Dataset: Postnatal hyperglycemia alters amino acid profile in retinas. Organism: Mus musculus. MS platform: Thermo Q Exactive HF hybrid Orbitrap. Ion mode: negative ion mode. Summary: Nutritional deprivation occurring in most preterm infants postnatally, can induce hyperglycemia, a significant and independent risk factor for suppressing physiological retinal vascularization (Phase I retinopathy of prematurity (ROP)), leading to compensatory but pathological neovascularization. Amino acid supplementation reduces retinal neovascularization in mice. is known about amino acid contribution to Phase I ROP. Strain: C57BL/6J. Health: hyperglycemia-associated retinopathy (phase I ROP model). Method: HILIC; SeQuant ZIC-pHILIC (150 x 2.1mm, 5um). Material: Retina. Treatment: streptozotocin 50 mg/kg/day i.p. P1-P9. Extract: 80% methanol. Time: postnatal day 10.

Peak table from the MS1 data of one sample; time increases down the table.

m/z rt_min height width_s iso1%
121.0396 13.88 2.0e4 48 -
226.0351 13.88 1.9e4 16 -
82.0399 13.88 1.6e4 53 -
241.0114 13.90 1.1e5 15 8
459.0659 13.90 7.7e4 13 15
373.0653 13.90 6.0e4 17 12
96.0080 13.90 4.2e4 13 -
145.0508 13.90 3.8e4 5 -
521.0194 13.90 3.4e4 14 -
545.1030 13.90 3.4e4 14 17
200.0557 13.90 2.3e4 14 -
445.0242 13.90 2.1e4 17 -
347.0471 13.90 1.9e4 15 -
401.2059 13.90 1.6e4 20 -
489.0767 13.92 1.0e5 18 -
429.0876 13.92 6.7e4 16 -
303.1790 13.92 4.6e4 14 10
154.9741 13.92 4.0e4 17 -
302.9898 13.92 3.7e4 12 -
495.1107 13.92 3.3e4 20 -
297.0704 13.92 2.9e4 14 -
513.1212 13.92 1.8e4 17 -
395.0471 13.92 1.6e4 13 -
96.9860 13.95 3.5e4 30 -
145.0509 13.97 3.3e4 15 -
107.0351 13.99 1.5e5 28 -
402.0108 13.99 1.2e5 15 11
196.9280 13.99 2.8e4 25 -
163.0616 13.99 2.7e4 27 -
523.0578 13.99 2.6e4 15 -
131.0352 13.99 2.6e4 14 -
148.0505 13.99 2.5e4 20 -
122.0348 13.99 2.3e4 28 -
121.0508 13.99 2.0e4 8 -
152.9853 13.99 1.8e4 14 -
349.0540 13.99 1.7e4 43 -
120.0556 13.99 1.6e4 27 -
241.0590 14.02 1.3e5 35 7
83.0239 14.02 5.7e4 57 -
261.0726 14.02 4.8e4 14 16
92.0243 14.02 4.4e4 68 -
332.0209 14.02 2.1e4 16 -
665.2155 14.02 2.1e4 32 29
447.0625 14.02 1.6e4 14 -
387.0447 14.08 5.2e4 13 15
149.0081 14.08 5.1e4 14 -
276.8950 14.08 2.0e4 24 -
358.8693 14.08 1.8e4 21 -
314.8800 14.08 1.7e4 21 -
118.9974 14.11 9.0e4 17 -
304.0785 14.11 4.6e4 14 -
220.8992 14.11 2.6e4 24 -
330.9014 14.11 2.2e4 17 -
107.0432 14.11 2.2e4 27 -
356.3870 14.11 2.1e4 19 48
254.8751 14.11 2.0e4 27 -
348.9119 14.11 1.7e4 17 -
535.0848 14.13 1.4e5 16 41
252.9239 14.13 8.6e4 19 -
271.0570 14.13 7.0e4 13 12
196.9280 14.13 3.3e4 23 -
162.9591 14.13 2.6e4 31 -
288.0836 14.13 1.7e4 23 -
110.0348 14.13 1.6e4 56 -
158.9430 14.15 1.2e5 30 -
247.0568 14.15 9.3e4 13 9
238.9099 14.15 5.5e4 26 -
156.9421 14.15 3.9e4 45 -
260.8921 14.15 3.7e4 23 -
96.9509 14.15 3.4e4 15 -
234.9132 14.15 2.4e4 19 -
229.0461 14.15 1.6e4 13 -
224.9153 14.18 4.6e4 27 -
94.9624 14.18 2.3e4 18 -
146.0448 14.20 1.6e5 15 4
190.0349 14.20 1.0e5 12 -
192.9188 14.20 3.6e4 30 -
194.9050 14.23 3.1e4 48 -
192.0222 14.23 2.8e4 85 -
336.9998 14.23 2.7e4 13 -
184.9671 14.23 2.2e4 42 -
172.9570 14.26 1.1e5 27 -
281.0042 14.26 2.0e4 13 -
166.9564 14.26 2.0e4 37 -
188.9385 14.26 1.8e4 30 -
168.9803 14.28 1.1e5 13 -
116.9274 14.28 5.5e4 13 -
270.9251 14.28 3.3e4 20 -
96.9515 14.28 2.7e4 16 -
122.9664 14.28 2.5e4 38 -
94.9964 14.28 2.3e4 8 -
94.9631 14.28 2.3e4 43 -
132.0291 14.31 4.3e4 30 -
353.0043 14.33 3.5e4 13 -
238.9004 14.33 2.5e4 16 -
298.0459 14.33 2.3e4 20 -
174.0398 14.33 1.8e4 30 -
187.0239 14.33 1.7e4 16 -
175.0239 14.35 5.5e4 40 -
254.0150 14.35 2.9e4 16 -
165.0395 14.37 9.3e4 41 -
96.9854 14.37 2.8e4 24 -
81.0446 14.37 2.1e4 73 -
132.8667 14.37 1.7e4 34 -
275.0883 14.40 6.7e4 11 11
109.0396 14.40 6.2e4 45 -
132.0556 14.40 4.1e4 14 -
93.0178 14.40 4.0e4 41 -
145.0509 14.40 3.4e4 7 -
131.0352 14.40 3.2e4 11 -
91.0289 14.40 2.6e4 38 -
318.0940 14.40 2.6e4 14 -
136.0505 14.40 2.2e4 14 -
157.0511 14.40 1.7e4 17 -
209.0296 14.42 1.4e5 44 -
133.0508 14.42 1.7e4 13 -
244.9520 14.44 2.7e4 14 -
166.9741 14.47 1.6e5 13 3
260.1249 14.47 2.7e4 16 -
313.0039 14.47 2.4e4 28 -
329.0277 14.47 1.9e4 14 -
228.0508 14.47 1.8e4 12 -
246.0615 14.49 1.1e5 13 8
254.9813 14.49 4.9e4 17 -
293.5337 14.49 2.9e4 14 19
145.0509 14.49 2.6e4 7 -
633.1273 14.52 8.2e4 15 24
588.0756 14.52 7.9e4 14 21
80.9640 14.52 6.8e4 23 -
714.2455 14.52 5.2e4 13 25
306.0664 14.54 7.9e4 14 23
731.1047 14.54 1.8e4 13 -
673.0592 14.54 1.6e4 13 -
281.0148 14.56 3.7e4 18 -
229.0460 14.56 3.1e4 13 -
98.9656 14.56 2.8e4 37 -
270.9389 14.56 1.8e4 13 -
210.9716 14.59 5.0e4 17 -
262.9530 14.59 4.0e4 33 -
288.9494 14.63 4.9e4 17 -
186.9641 14.63 3.7e4 11 -
709.1125 14.63 3.0e4 21 37
103.0025 14.65 4.0e4 34 -
404.0438 14.65 2.2e4 8 -
348.9025 14.65 2.1e4 7 -
298.0364 14.65 1.7e4 32 -
223.0090 14.65 1.7e4 11 -
270.9251 14.67 1.4e5 7 -
96.9419 14.67 9.6e4 4 -
252.9144 14.67 4.9e4 8 -
272.9141 14.67 4.8e4 9 -
264.9422 14.67 3.8e4 7 -
306.9973 14.67 1.8e4 9 -
282.9528 14.69 2.4e4 8 -
302.9661 14.72 1.6e5 9 7
320.9766 14.72 4.6e4 8 -
298.0270 14.72 4.2e4 13 -
482.9613 14.74 3.8e4 24 -
286.9712 14.74 2.2e4 11 -
194.8771 14.77 1.6e5 8 -
136.9515 14.77 2.4e4 25 -
175.9360 14.77 2.3e4 24 -
120.9367 14.77 1.7e4 28 -
217.9081 14.77 1.7e4 18 -
194.9748 14.79 1.5e5 16 -
218.9045 14.79 7.9e4 18 -
539.9846 14.79 6.4e4 16 -
80.9640 14.79 6.2e4 16 -
91.0389 14.79 1.9e4 30 -
135.0300 14.79 1.9e4 36 -
180.5207 14.81 3.1e4 17 -
254.8938 14.83 1.1e5 16 -
292.8947 14.83 8.8e4 11 -
330.8416 14.83 7.4e4 14 -
434.8260 14.83 6.0e4 14 -
79.9562 14.83 4.8e4 17 -
412.8441 14.83 3.8e4 11 -
220.5042 14.83 3.7e4 12 -
198.9180 14.83 3.6e4 16 -
198.9266 14.83 3.0e4 14 -
433.9832 14.83 3.0e4 13 -
172.9668 14.83 2.4e4 17 -
98.9367 14.83 1.9e4 14 -
316.8723 14.85 4.1e4 13 -
167.5033 14.85 3.4e4 13 -
180.9416 14.85 3.3e4 26 -
98.9726 14.85 2.8e4 14 -
236.8831 14.85 2.6e4 14 -
222.8586 14.85 2.4e4 16 -
450.7910 14.85 2.2e4 14 -
259.8390 14.85 2.1e4 16 -
272.9046 14.85 2.1e4 12 -
178.9118 14.85 1.7e4 16 -
659.9343 14.85 1.6e4 12 -
152.9165 14.87 7.2e4 22 -
232.8831 14.87 3.2e4 25 -
338.8542 14.87 2.4e4 17 -
270.9763 14.87 1.9e4 11 -
96.9423 14.89 9.2e4 6 -
456.8081 14.91 6.5e4 14 -
